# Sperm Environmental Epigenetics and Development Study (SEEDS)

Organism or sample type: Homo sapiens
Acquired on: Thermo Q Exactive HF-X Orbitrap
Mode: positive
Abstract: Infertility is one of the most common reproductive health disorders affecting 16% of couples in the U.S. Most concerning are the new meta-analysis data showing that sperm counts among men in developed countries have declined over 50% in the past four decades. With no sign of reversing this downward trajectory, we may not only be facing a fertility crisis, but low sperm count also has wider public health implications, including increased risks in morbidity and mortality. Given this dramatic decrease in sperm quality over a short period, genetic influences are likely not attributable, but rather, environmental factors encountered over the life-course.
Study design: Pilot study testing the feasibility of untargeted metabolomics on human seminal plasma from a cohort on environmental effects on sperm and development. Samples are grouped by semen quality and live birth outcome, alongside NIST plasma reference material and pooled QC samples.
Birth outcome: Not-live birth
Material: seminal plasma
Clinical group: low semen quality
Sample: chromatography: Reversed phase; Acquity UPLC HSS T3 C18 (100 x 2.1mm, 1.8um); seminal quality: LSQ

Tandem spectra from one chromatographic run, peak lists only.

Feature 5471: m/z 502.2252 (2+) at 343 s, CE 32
72.0809	10;
87.0553	11;
110.0715	7;
186.1242	8;
378.2122	6;
428.6993	7;
437.7059	14;
450.1964	8;
475.1880	11;
484.1916	27;
484.6943	12;
493.2134	16;
493.7110	10;
502.2252	100

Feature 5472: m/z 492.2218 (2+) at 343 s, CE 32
72.0809	64;
141.1027	21;
186.1241	91;
187.1294	23;
214.1175	39;
427.2145	100;
427.7135	26;
450.1958	26;
451.2003	23;
483.2218	50;
483.7216	23;
532.2757	27;
533.2800	40;
960.4734	29

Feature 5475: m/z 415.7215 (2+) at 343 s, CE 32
72.0808	60;
88.0394	16;
127.0867	16;
141.1023	22;
169.0972	20;
186.1238	100;
187.1084	7;
214.1185	24;
239.1502	9;
274.1872	17;
287.1350	10;
403.2298	44;
518.2571	13;
617.3259	25

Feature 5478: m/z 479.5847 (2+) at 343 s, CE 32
72.0809	52;
88.0396	12;
127.0864	18;
141.1027	20;
169.0974	19;
186.1239	100;
187.1078	11;
214.1186	25;
239.1506	9;
403.2298	6;
416.1753	8;
532.2715	51;
647.3007	20;
746.3698	28

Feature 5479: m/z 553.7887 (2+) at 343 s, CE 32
84.0445	63;
86.0965	67;
101.0710	39;
110.0714	73;
197.1285	22;
242.1497	24;
243.1340	22;
268.1401	29;
488.2431	49;
488.7415	24;
518.2841	20;
545.2763	29;
553.7899	100;
847.4172	21

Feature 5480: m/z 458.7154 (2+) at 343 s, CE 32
72.0806	18;
84.0443	41;
84.0804	22;
86.0964	45;
88.0392	12;
110.0715	100;
129.1021	24;
156.0764	25;
201.1236	44;
202.1269	13;
374.1420	23;
387.1963	14;
440.1803	22;
443.7339	13

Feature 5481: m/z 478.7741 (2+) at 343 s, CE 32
72.0808	5;
84.0808	38;
102.0550	7;
110.0712	7;
129.1023	52;
130.0863	13;
147.1130	11;
186.1236	5;
204.1344	17;
240.1345	8;
275.1714	13;
374.2418	5;
478.7743	100;
583.3095	6

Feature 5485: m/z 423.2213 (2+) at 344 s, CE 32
70.0289	7;
70.0652	31;
72.0809	100;
86.0967	7;
110.0709	12;
112.0867	6;
171.1494	67;
186.1241	14;
187.1062	11;
199.1441	20;
229.1550	6;
532.2742	26;
647.3004	38;
648.2918	7

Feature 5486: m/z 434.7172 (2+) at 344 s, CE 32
70.0653	100;
86.0965	22;
110.0717	41;
142.0476	59;
158.0438	30;
201.1239	28;
229.1569	32;
290.0860	45;
316.0676	21;
340.1579	58;
340.6549	23;
361.1691	47;
370.1748	76;
370.6756	24

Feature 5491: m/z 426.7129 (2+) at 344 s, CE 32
70.0652	3;
72.0809	9;
86.0967	3;
110.0715	5;
186.1235	9;
214.1171	5;
274.1870	7;
287.1337	3;
362.1914	17;
362.6918	5;
403.2294	10;
426.7128	100;
450.1941	7;
830.4380	3

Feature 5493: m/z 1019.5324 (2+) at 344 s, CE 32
187.1440	6;
197.1290	7;
215.1390	6;
216.0981	3;
295.1400	3;
746.8646	3;
794.8942	3;
803.3974	4;
855.9194	10;
856.4185	7;
967.0028	5;
967.5049	5;
1011.0156	4;
1019.5247	100

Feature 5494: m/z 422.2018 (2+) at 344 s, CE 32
70.0289	23;
70.0653	100;
86.0965	8;
110.0712	8;
185.0561	11;
186.1239	9;
229.1555	34;
230.0773	7;
356.6558	8;
399.1971	8;
422.2009	9;
598.2197	11;
614.3230	8;
615.2466	25

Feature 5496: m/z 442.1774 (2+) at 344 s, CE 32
70.0649	33;
72.0809	88;
84.0444	27;
84.0807	19;
86.0963	22;
101.0707	23;
110.0715	46;
129.1020	21;
186.1238	42;
304.1608	23;
369.1524	32;
390.6773	100;
391.1837	31;
398.6465	26

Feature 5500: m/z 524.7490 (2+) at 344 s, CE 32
84.0444	41;
84.0809	32;
86.0965	100;
101.0714	13;
102.0555	8;
110.0716	71;
129.1022	38;
156.0770	12;
187.1447	21;
201.1236	27;
209.1301	12;
519.9991	16;
520.2437	9;
598.8057	9

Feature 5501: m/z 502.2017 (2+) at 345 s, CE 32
72.0808	100;
84.0445	46;
84.0808	14;
86.0964	83;
101.0711	18;
102.0550	27;
110.0715	29;
129.1022	14;
130.0500	17;
140.0704	12;
147.0765	14;
185.0920	7;
185.1649	32;
213.1596	9

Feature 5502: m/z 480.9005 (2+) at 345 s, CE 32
72.0809	56;
80.8123	12;
88.0397	21;
127.0879	21;
141.1017	15;
169.0975	24;
186.1243	100;
214.1185	27;
340.2047	12;
532.2716	41;
647.2999	22;
724.4725	13;
746.3792	29;
747.3536	14

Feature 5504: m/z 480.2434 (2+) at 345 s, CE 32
72.0809	44;
88.0393	10;
127.0868	14;
141.1023	13;
169.0974	16;
186.1241	100;
214.1182	22;
239.1483	6;
370.6248	7;
532.2733	40;
533.2698	8;
647.2945	18;
746.3741	38;
757.3510	7

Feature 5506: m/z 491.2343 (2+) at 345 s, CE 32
70.0649	5;
72.0808	11;
84.0441	5;
84.0807	5;
86.0961	7;
110.0714	17;
129.1025	4;
186.1246	9;
214.1201	4;
426.7151	12;
450.1950	4;
482.7245	5;
491.2350	100;
532.2681	7

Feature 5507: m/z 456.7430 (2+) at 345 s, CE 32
70.0653	24;
72.0808	16;
84.0445	100;
84.0809	24;
86.0966	100;
88.0393	15;
101.0708	20;
110.0716	78;
129.1026	28;
132.1021	14;
201.1237	79;
229.1165	11;
373.1400	15;
456.7490	15

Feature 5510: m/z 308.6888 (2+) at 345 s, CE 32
83.0605	4;
84.0811	8;
110.0715	86;
130.0871	4;
156.0773	7;
285.6840	5;
291.1591	5;
299.6830	22;
300.1870	7;
308.6893	100;
433.3014	6;
434.2895	13;
479.3136	25;
480.3129	6

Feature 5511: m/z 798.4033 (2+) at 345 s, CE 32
110.0715	20;
129.1024	16;
187.1442	16;
197.1293	22;
215.1390	18;
218.1497	8;
310.2125	14;
634.7977	61;
635.2980	31;
691.3407	12;
691.8380	7;
798.4012	100;
1268.5717	24;
1269.5759	12

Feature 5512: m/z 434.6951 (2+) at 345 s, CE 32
70.0652	100;
86.0964	21;
87.0555	10;
88.0392	15;
110.0715	34;
113.0714	16;
156.0772	12;
201.1232	29;
229.1556	37;
361.1605	10;
370.1751	10;
434.6973	22;
623.2488	9;
640.2785	17

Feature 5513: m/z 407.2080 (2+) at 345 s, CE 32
72.0809	100;
84.0443	29;
84.0809	30;
86.0964	79;
88.0393	49;
102.0553	16;
110.0714	53;
129.1027	19;
187.1071	28;
274.1848	19;
363.6956	21;
398.6924	16;
403.2260	26;
518.2601	25

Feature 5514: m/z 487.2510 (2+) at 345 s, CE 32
72.0809	54;
84.0443	44;
84.0811	34;
86.0965	39;
88.0391	18;
110.0715	60;
129.1027	33;
141.1022	18;
186.1239	100;
201.1247	26;
214.1186	26;
481.2331	18;
661.3083	21;
760.3860	54

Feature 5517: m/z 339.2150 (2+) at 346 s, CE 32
72.0808	13;
84.0807	54;
86.0960	12;
110.0713	24;
112.1116	14;
156.0756	11;
196.1443	41;
224.1394	19;
257.1908	17;
279.1880	49;
279.6909	22;
330.2039	14;
336.2507	15;
339.2176	100

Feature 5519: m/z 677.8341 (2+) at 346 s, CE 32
101.0709	25;
110.0716	100;
129.1027	37;
130.0495	18;
147.0763	21;
156.0768	24;
185.1654	30;
201.1227	18;
643.5696	16;
647.8201	23;
648.0740	35;
648.3246	17;
668.8286	17;
673.5848	23

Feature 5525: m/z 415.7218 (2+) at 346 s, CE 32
72.0810	52;
88.0394	16;
127.0863	14;
129.1027	10;
141.1022	14;
169.0967	13;
186.1238	100;
214.1192	21;
239.1515	13;
274.1886	11;
287.1360	10;
403.2316	44;
518.2549	17;
617.3264	27

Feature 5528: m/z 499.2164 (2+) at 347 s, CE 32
70.0657	10;
72.0809	100;
84.0446	48;
84.0809	23;
86.0966	73;
101.0711	18;
102.0553	19;
110.0717	64;
129.1021	25;
130.0500	19;
147.0754	15;
185.1650	33;
566.0169	12;
566.2897	16

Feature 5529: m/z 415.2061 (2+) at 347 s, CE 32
72.0809	82;
88.0395	26;
127.0869	16;
129.1025	29;
141.1023	21;
169.0977	19;
186.1237	100;
214.1188	24;
239.1508	18;
274.1873	18;
313.1489	15;
403.2286	63;
518.2570	21;
617.3239	40

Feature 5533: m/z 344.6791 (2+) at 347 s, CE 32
84.0443	43;
84.0805	99;
86.0959	85;
110.0711	38;
120.0641	32;
129.1022	100;
154.0502	39;
201.1219	37;
219.0751	29;
240.1338	37;
308.1157	38;
326.1234	49;
327.1599	30;
371.2248	30

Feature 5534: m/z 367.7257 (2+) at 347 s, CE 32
72.0807	19;
84.0807	35;
87.0553	31;
88.0393	24;
110.0713	43;
156.0767	100;
256.1865	17;
279.1876	21;
350.6990	43;
351.1981	17;
359.2179	14;
367.7253	14;
475.3197	15;
579.3696	36

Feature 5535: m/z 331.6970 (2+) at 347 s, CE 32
60.0559	9;
70.0654	20;
110.0713	19;
112.0870	14;
133.5900	7;
156.0766	18;
156.5919	11;
175.1193	31;
312.1774	27;
313.6866	58;
314.1895	19;
322.6920	100;
323.1942	34;
331.6972	68

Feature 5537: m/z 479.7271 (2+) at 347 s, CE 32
72.0809	56;
84.0443	17;
84.0809	20;
88.0393	15;
110.0717	31;
129.1026	31;
141.1022	18;
169.0975	19;
186.1239	100;
214.1186	31;
434.2720	20;
532.2739	45;
647.3016	21;
746.3694	45

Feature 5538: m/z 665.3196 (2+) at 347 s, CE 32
101.0713	11;
102.0547	8;
110.0716	44;
129.1025	24;
130.0501	9;
147.0765	6;
185.1650	30;
203.1028	7;
213.1604	10;
231.0981	7;
460.2786	10;
591.7983	7;
656.3121	7;
665.3242	100

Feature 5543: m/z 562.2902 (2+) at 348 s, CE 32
84.0445	54;
84.0809	29;
86.0964	56;
101.0714	24;
102.0547	15;
110.0715	100;
129.1025	34;
130.0497	16;
136.0744	17;
147.0769	20;
185.1668	15;
201.1223	10;
239.1497	9;
562.2911	42

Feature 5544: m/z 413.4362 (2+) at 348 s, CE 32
70.0653	20;
72.0809	26;
84.0443	19;
84.0807	28;
86.0967	45;
88.0394	15;
110.0716	79;
129.1025	24;
136.0608	64;
162.0406	60;
171.0068	14;
201.1253	30;
281.0985	100;
301.1409	44

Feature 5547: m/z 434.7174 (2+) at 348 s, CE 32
70.0652	30;
72.0808	89;
84.0445	81;
84.0809	80;
86.0965	80;
87.0552	35;
88.0389	32;
110.0716	100;
126.0546	64;
129.1023	53;
156.0770	34;
186.1236	31;
201.1232	56;
430.8166	28

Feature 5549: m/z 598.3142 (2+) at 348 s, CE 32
84.0446	42;
84.0811	21;
86.0966	46;
101.0713	27;
110.0716	100;
120.0811	35;
126.0554	19;
129.1022	30;
136.0750	18;
189.0874	28;
201.1244	20;
217.0801	21;
788.8748	20;
789.3662	20

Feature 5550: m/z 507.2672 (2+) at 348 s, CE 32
72.0809	14;
84.0444	17;
84.0809	19;
86.0965	42;
88.0394	10;
110.0715	84;
129.1023	30;
141.1022	8;
183.1124	8;
201.1236	100;
229.1183	20;
266.1637	14;
344.1461	10;
507.2696	81

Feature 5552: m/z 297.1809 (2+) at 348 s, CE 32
84.0808	9;
265.0203	6;
266.9920	3;
279.1740	4;
281.0512	20;
283.0302	17;
288.1758	12;
288.6757	5;
299.0616	100;
300.0638	6

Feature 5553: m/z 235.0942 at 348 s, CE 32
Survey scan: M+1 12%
116.9663	4;
120.0810	7;
207.1128	5;
220.9821	7;
235.0930	100

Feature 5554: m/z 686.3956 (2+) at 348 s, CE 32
110.0715	17;
129.1024	75;
130.0500	10;
147.0765	19;
187.1446	8;
215.1401	10;
240.1350	11;
484.3120	10;
565.3340	11;
614.9825	8;
615.3160	8;
686.3961	100;
789.4028	8;
888.4809	9

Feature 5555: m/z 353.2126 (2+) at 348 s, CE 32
84.0443	16;
84.0809	62;
86.0961	32;
110.0709	26;
224.1651	33;
256.1876	27;
264.1844	28;
278.1802	99;
278.6804	34;
286.6941	17;
308.2224	100;
309.6955	23;
334.2361	20;
344.2060	45

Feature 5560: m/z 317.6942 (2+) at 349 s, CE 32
84.0437	44;
84.0807	89;
86.0963	38;
110.0717	98;
126.0545	40;
153.0406	92;
156.0771	42;
267.6400	76;
285.6852	31;
294.6923	100;
295.1901	53;
299.2018	46;
302.8067	35;
308.6869	82

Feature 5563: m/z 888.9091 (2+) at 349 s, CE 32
189.0869	7;
216.0990	3;
217.0802	12;
235.1167	8;
319.1391	8;
364.1540	4;
798.3745	5;
798.8699	4;
817.3984	5;
879.9295	3;
880.3939	5;
888.9033	100;
1051.5094	10;
1052.5051	5

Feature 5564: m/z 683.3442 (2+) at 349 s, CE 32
101.0715	26;
110.0717	100;
129.1022	36;
130.0499	15;
136.0765	15;
147.0765	16;
156.0773	25;
185.1646	47;
201.1234	15;
665.3423	14;
674.8205	11;
722.6999	12;
759.7011	12;
765.4035	13

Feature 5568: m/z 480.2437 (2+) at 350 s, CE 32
72.0809	46;
84.0806	12;
88.0394	14;
110.0716	14;
127.0871	15;
129.1021	11;
141.1024	18;
169.0978	19;
186.1239	100;
214.1183	31;
457.7694	10;
532.2736	40;
647.3026	19;
746.3707	37

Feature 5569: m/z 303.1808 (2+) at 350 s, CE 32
70.0653	100;
84.0812	45;
110.0713	61;
112.1133	38;
116.0715	62;
129.1398	42;
156.0771	26;
249.1792	51;
258.1838	31;
271.6787	30;
272.1826	29;
280.1811	95;
281.1873	62;
334.2395	76

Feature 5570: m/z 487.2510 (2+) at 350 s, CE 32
70.0651	20;
72.0808	53;
84.0446	33;
84.0808	27;
86.0962	24;
110.0714	100;
120.0805	20;
129.1026	26;
186.1240	89;
201.1219	34;
214.1174	28;
487.2564	25;
532.2690	21;
760.3771	41

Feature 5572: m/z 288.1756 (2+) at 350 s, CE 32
67.0541	4;
84.0809	64;
86.0963	11;
129.1021	4;
257.1945	15;
279.1703	26;
279.6699	10;
288.1749	100;
314.2115	8;
332.2252	8;
336.2517	5;
428.2576	6;
429.2421	8;
447.2484	9

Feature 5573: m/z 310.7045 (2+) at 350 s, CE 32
86.0965	66;
110.0716	24;
130.0510	11;
136.0759	34;
147.0766	27;
244.1659	15;
248.1884	16;
257.1936	100;
257.6953	24;
288.1771	17;
288.7099	95;
289.2130	26;
336.2534	31;
491.3224	13

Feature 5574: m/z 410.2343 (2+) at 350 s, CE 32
84.0441	10;
84.0809	44;
110.0715	22;
120.0809	7;
129.1026	32;
130.0862	9;
136.0759	17;
147.1130	7;
195.0885	7;
277.1177	10;
410.2354	100;
442.2680	6;
460.2806	16;
545.2985	6

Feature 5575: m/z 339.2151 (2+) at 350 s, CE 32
84.0809	62;
110.0721	17;
256.1876	16;
257.1955	17;
265.1920	16;
279.1891	52;
279.6904	15;
288.1975	12;
307.7000	12;
310.7045	58;
311.2087	13;
330.2107	15;
336.2528	31;
339.2169	100

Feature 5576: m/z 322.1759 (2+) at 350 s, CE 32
84.0813	9;
110.0715	100;
156.0770	67;
275.1249	57;
290.1707	9;
293.1355	13;
295.1599	10;
297.1837	11;
299.1767	9;
304.1649	70;
304.6675	26;
313.1693	64;
313.6748	25;
315.1966	16

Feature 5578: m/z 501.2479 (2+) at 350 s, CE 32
70.0653	33;
72.0809	33;
84.0443	59;
84.0807	35;
86.0965	69;
88.0394	11;
101.0709	20;
110.0715	100;
129.1022	43;
130.0508	15;
201.1241	22;
209.1366	11;
496.7434	13;
496.9930	11

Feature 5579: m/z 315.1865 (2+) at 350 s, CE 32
95.0607	19;
110.0712	22;
252.1821	5;
261.1833	14;
261.6873	5;
270.1887	100;
270.6900	31;
271.1956	4;
293.1917	70;
293.6928	23;
301.0581	11;
336.2534	3;
430.3045	8

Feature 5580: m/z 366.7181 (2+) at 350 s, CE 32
72.0811	15;
84.0807	22;
86.0964	13;
87.0554	27;
88.0393	21;
110.0714	41;
156.0770	100;
255.1773	12;
278.1784	14;
334.2385	13;
349.6925	32;
358.2070	12;
463.3142	13;
577.3608	35

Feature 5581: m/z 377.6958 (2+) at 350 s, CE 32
70.0653	100;
84.0446	9;
86.0961	10;
110.0719	10;
113.0709	15;
129.1025	11;
156.0768	7;
188.0712	13;
205.0992	9;
229.1573	23;
369.1872	7;
412.1951	7;
526.2321	24;
527.2212	11

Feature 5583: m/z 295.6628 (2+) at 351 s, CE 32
84.0447	44;
84.0812	72;
110.0724	39;
112.1125	62;
120.0808	93;
130.0512	72;
166.0862	100;
208.8840	42;
236.8793	76;
249.1800	45;
250.8942	72;
268.9072	48;
272.1795	40;
281.9139	41

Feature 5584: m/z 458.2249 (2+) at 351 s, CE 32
72.0809	25;
84.0444	44;
84.0810	39;
86.0963	100;
101.0708	14;
102.0545	19;
110.0713	33;
120.0813	12;
129.1028	82;
130.0499	45;
147.0765	42;
240.1333	18;
271.0981	12;
556.8166	9
